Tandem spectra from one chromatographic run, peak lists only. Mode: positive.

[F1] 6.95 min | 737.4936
# M/Z	Intensity
735.4880	10000
737.4937	1027

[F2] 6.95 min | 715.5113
# M/Z	Intensity
89.0588	531
133.0854	745
177.1120	432
255.2320	10000
256.2354	1849
713.5049	1422

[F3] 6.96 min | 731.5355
# M/Z	Intensity
89.0590	505
133.0853	623
255.2320	10000
256.2353	1710
713.5059	718
731.5352	2086

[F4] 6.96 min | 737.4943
# M/Z	Intensity
735.4875	10000
737.4946	1061

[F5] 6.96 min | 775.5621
# M/Z	Intensity
89.0586	640
133.0853	781
255.2321	10000
256.2357	1742
757.5291	490
775.5613	2274

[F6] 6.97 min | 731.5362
# M/Z	Intensity
89.0588	593
133.0854	580
255.2321	10000
256.2360	1740
713.5057	828
731.5356	2294

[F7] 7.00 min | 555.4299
# M/Z	Intensity
255.2320	10000
256.2351	1743
537.4006	1611
538.4019	536
555.4303	793

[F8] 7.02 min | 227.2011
# M/Z	Intensity
85.1014	429
107.9490	552
109.1027	675
116.9644	511
141.0921	593
199.8538	573
221.1318	757
227.1988	10000

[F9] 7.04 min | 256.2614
# M/Z	Intensity
85.1002	1567
95.0886	995
119.9410	506
123.1175	604
256.2632	10000

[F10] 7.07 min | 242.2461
# M/Z	Intensity
123.0453	225
130.1246	210
135.0784	147
139.1448	225
181.0445	365
199.1740	171
223.1573	163
231.1441	240
242.2495	10000

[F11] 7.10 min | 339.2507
# M/Z	Intensity
76.0372	829
85.0645	428
86.0961	400
105.0689	443
119.0853	386
123.1210	771
177.1263	371
240.2243	286
251.0974	643
265.2574	400
268.2974	986
269.3009	257
321.2642	286
337.2616	343
337.3322	529
337.4134	428
339.2498	10000

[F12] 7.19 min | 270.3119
# M/Z	Intensity
79.0554	1694
92.9548	1271
95.0858	1042
125.0934	586
181.0860	847
228.2299	717
248.2294	977
268.1913	945
270.3134	10000

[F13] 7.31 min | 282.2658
# M/Z	Intensity
81.0677	4845
83.0826	7657
91.0519	3749
93.0694	4845
95.0924	4376
97.0668	5158
97.1004	7347
114.0883	10000
125.0914	3749
127.1109	3439
128.0987	4221
138.1311	3908
139.1059	7188
142.1212	8911
143.1117	5469
149.1327	5314
159.9826	3749
167.1865	4221
170.1521	6878
172.1690	5627
179.0012	4531
198.2277	2814
209.1880	4063
227.0662	3908
243.2365	2969
247.2456	6251
248.2491	3749
259.8994	3908
261.2466	4063
265.2593	9848
266.2575	2814
280.2339	2814

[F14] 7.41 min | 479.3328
# M/Z	Intensity
87.0453	875
89.0586	2319
97.0997	485
98.9820	314
133.0856	3413
134.0897	884
175.0954	361
177.1087	1606
190.1281	333
194.1149	456
199.1209	589
217.2007	342
221.1442	342
227.1878	314
228.2060	304
239.1124	380
255.2305	542
269.2508	1473
283.1708	352
283.2616	7490
284.2657	1978
309.1865	333
333.2957	371
479.3341	10000

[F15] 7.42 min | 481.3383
# M/Z	Intensity
89.0585	2085
133.0852	1975
177.1109	1570
221.1388	508
239.2376	472
283.2629	10000
284.2663	1787
479.3362	2520

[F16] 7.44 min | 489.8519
# M/Z	Intensity
89.0581	1130
133.0847	1049
177.1117	720
221.1361	648
239.2365	809
283.2632	10000
284.2668	2130

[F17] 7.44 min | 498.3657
# M/Z	Intensity
89.0583	595
133.0858	645
239.2359	513
283.2632	10000
284.2661	1580
492.3368	515

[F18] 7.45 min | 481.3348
# M/Z	Intensity
89.0587	2153
133.0857	2505
177.1121	1234
221.1378	459
283.2632	10000
284.2675	1825
479.3331	606

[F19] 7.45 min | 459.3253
# M/Z	Intensity
89.0586	1440
133.0856	2400
177.1116	850
221.1420	458
283.2639	10000
284.2671	1656
457.3485	1043

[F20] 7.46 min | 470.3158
# M/Z	Intensity
89.0584	1273
133.0856	1505
166.0913	460
239.2368	546
283.2635	10000
284.2682	2158
470.3179	709

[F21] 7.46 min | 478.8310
# M/Z	Intensity
89.0589	1543
133.0853	1492
177.1109	887
239.2373	532
283.2637	10000
284.2683	1285

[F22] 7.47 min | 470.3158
# M/Z	Intensity
89.0576	587
133.0873	517
177.1139	714
239.2359	1129
283.2628	10000
284.2655	3003
470.3210	817

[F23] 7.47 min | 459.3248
# M/Z	Intensity
89.0589	2379
133.0847	3025
177.1104	1450
283.2632	10000
284.2659	2192
457.3487	712

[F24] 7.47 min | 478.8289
# M/Z	Intensity
89.0585	1433
133.0838	1809
177.1117	591
283.2635	10000
284.2647	2026

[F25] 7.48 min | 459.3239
# M/Z	Intensity
89.0579	2854
133.0856	3025
155.0978	427
177.1105	1422
239.2372	823
283.2636	10000
284.2676	1876
456.7872	440
457.3471	745

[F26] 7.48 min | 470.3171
# M/Z	Intensity
89.0587	915
133.0849	1237
166.0894	433
188.1024	400
239.2376	797
283.2631	10000
284.2653	2095

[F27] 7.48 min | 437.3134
# M/Z	Intensity
83.0840	470
87.0451	470
89.0585	2866
98.9835	2286
99.1161	429
109.1024	435
133.0843	2263
177.1114	1085
221.1367	882
239.2361	726
283.2633	10000
284.2685	2002
435.2726	598

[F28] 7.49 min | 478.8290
# M/Z	Intensity
89.0578	1124
133.0883	1104
177.1092	524
239.2356	694
255.2317	3760
256.2351	765
283.2640	10000
284.2649	1613

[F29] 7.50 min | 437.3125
# M/Z	Intensity
87.0427	609
89.0585	2869
98.9829	1313
133.0854	2827
177.1116	2256
239.2346	834
283.2631	10000
284.2672	2732
434.7783	671
435.2704	404
435.2964	400

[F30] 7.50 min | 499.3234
# M/Z	Intensity
80.9498	140
81.0682	424
87.0412	156
89.0585	392
95.0830	296
113.1363	140
123.1178	172
133.0837	188
133.1028	156
135.1206	172
171.1360	272
177.1130	212
199.1716	272
210.1180	359
229.1461	148
240.2426	144
255.2257	160
256.2349	228
283.2629	3459
284.2684	935
307.2654	164
331.1927	140
361.2666	180
389.2049	176
417.7929	164
441.3237	260
492.3293	180
497.3126	152
499.3243	10000

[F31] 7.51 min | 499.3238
# M/Z	Intensity
89.0606	632
97.0439	152
124.0841	147
133.0827	191
135.1185	217
137.1308	342
145.0773	178
166.0896	243
177.1068	316
188.1026	160
199.1678	602
200.1689	152
217.0173	243
232.1295	273
239.1518	169
239.2347	195
254.1397	308
261.2556	438
262.2538	195
283.2620	1927
284.2655	394
307.2659	251
333.1986	169
381.3036	399
411.3240	173
417.0405	156
439.7651	165
441.3115	264
453.3161	165
476.1546	178
492.8205	217
496.2988	186
496.3388	152
496.3822	238
496.8143	290
499.3231	10000

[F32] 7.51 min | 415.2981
# M/Z	Intensity
83.0830	1137
85.0977	466
89.0593	3318
90.0603	540
91.0781	410
95.0850	457
124.0813	578
133.0838	3672
150.0592	2051
151.1492	466
177.1126	2023
239.2375	1146
265.1659	727
283.2635	10000
284.2664	1454
412.7615	624

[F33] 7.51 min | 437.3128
# M/Z	Intensity
89.0575	2482
98.9824	1952
109.1020	573
133.0864	1515
177.1118	1085
221.1410	411
239.2414	480
283.2646	10000
284.2689	2294
434.2738	443
434.7827	623

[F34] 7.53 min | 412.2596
# M/Z	Intensity
89.0633	1086
121.0919	471
131.0697	553
133.0827	389
139.0506	840
150.0562	1066
159.0869	984
161.0652	574
174.0755	861
181.0387	471
196.0837	1229
197.0959	574
205.0957	553
207.0552	1127
231.0404	430
235.2409	471
246.7790	533
277.0991	1045
283.2609	5244
284.1307	901
284.3133	635
285.2709	492
291.1554	410
293.1449	656
302.1856	430
302.7790	349
303.1115	430
309.1947	676
355.2816	594
362.2392	512
364.1732	533
366.3634	389
378.4125	369
394.4140	820
407.0207	779
412.2578	10000

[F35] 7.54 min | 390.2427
# M/Z	Intensity
127.1467	771
145.0232	799
149.0985	688
150.1387	1130
162.0752	1019
174.0738	2148
189.0439	1102
196.0811	661
205.0964	1019
206.8704	634
208.0619	496
233.0787	1047
251.0773	606
252.0868	1240
255.2159	468
283.2642	5757
284.2725	468
302.2002	634
321.1289	909
324.2053	634
347.0905	634
371.2958	551
372.2303	937
388.2909	937
390.2480	10000

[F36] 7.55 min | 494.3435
# M/Z	Intensity
89.0578	4587
124.0823	631
125.1339	529
133.0850	5356
134.0803	511
175.1470	418
177.1100	1635
178.1166	622
191.1043	436
199.1210	659
201.1095	492
221.1380	464
227.2011	483
253.1304	446
255.1929	455
255.2312	3667
256.2339	641
265.1687	557
283.2629	4346
284.2733	1077
287.1772	418
309.2777	10000
310.2840	2145
327.1977	409
337.3359	446
491.3181	826

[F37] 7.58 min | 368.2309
# M/Z	Intensity
93.0701	649
132.0977	728
139.0512	1870
153.0706	883
161.0650	779
163.0274	519
163.1459	883
183.0778	728
184.2098	961
207.0538	571
207.2133	831
218.0880	779
219.1081	935
233.0735	545
249.1164	857
251.0543	753
256.1440	728
271.2097	805
278.2238	442
281.0900	545
281.9405	1506
283.2198	1117
283.2645	1403
289.1045	805
290.2539	1091
303.0989	1065
321.0590	1273
344.8340	728
346.2235	753
366.3502	493
368.2311	10000

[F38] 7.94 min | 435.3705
# M/Z	Intensity
95.0865	464
98.9834	10000
99.1149	878
105.0434	536
116.9953	2146
163.0995	415
173.1302	903
180.9814	659
213.0069	1219
217.0039	659
227.2064	878
228.9938	585
229.1847	585
231.0141	756
235.2436	585
239.1435	634
252.1070	488
264.2090	561
267.1750	1122
281.1024	1219
283.2591	1781
284.2757	464
310.2834	536
311.2878	512
355.3380	634
358.1717	805
415.3535	829
433.2504	439
433.2919	512
433.3322	659

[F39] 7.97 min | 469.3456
# M/Z	Intensity
81.0675	680
89.0565	307
95.0842	507
97.0964	347
109.0991	520
121.0502	347
121.1012	293
124.0878	573
137.1343	453
149.1418	533
155.0191	400
171.1393	1346
172.1433	480
177.1059	280
199.1760	573
207.1237	347
227.1998	613
229.0492	347
240.1281	400
256.2354	280
259.1941	400
289.2945	560
292.2378	427
292.2726	453
311.2881	360
329.0258	387
329.3324	493
392.0882	427
409.3195	400
411.3809	560
447.2277	400
464.8423	320
466.2757	293
466.5359	320
467.3164	653
469.3495	10000

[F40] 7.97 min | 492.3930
# M/Z	Intensity
80.0524	422
81.0678	459
89.0576	1652
121.0941	571
133.0853	1316
165.0935	615
171.1381	1924
172.1466	559
177.1106	1254
199.1670	2030
221.1456	428
227.1996	1061
283.2618	1124
297.2770	2639
298.2805	522
311.2950	10000
312.2984	1539
397.2464	428

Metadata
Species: Homo sapiens
Mass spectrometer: maXis
Study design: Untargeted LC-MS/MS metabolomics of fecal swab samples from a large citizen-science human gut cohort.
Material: feces
Extract: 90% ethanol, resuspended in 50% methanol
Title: AmericanGut3K dataset
Keywords: Fecal
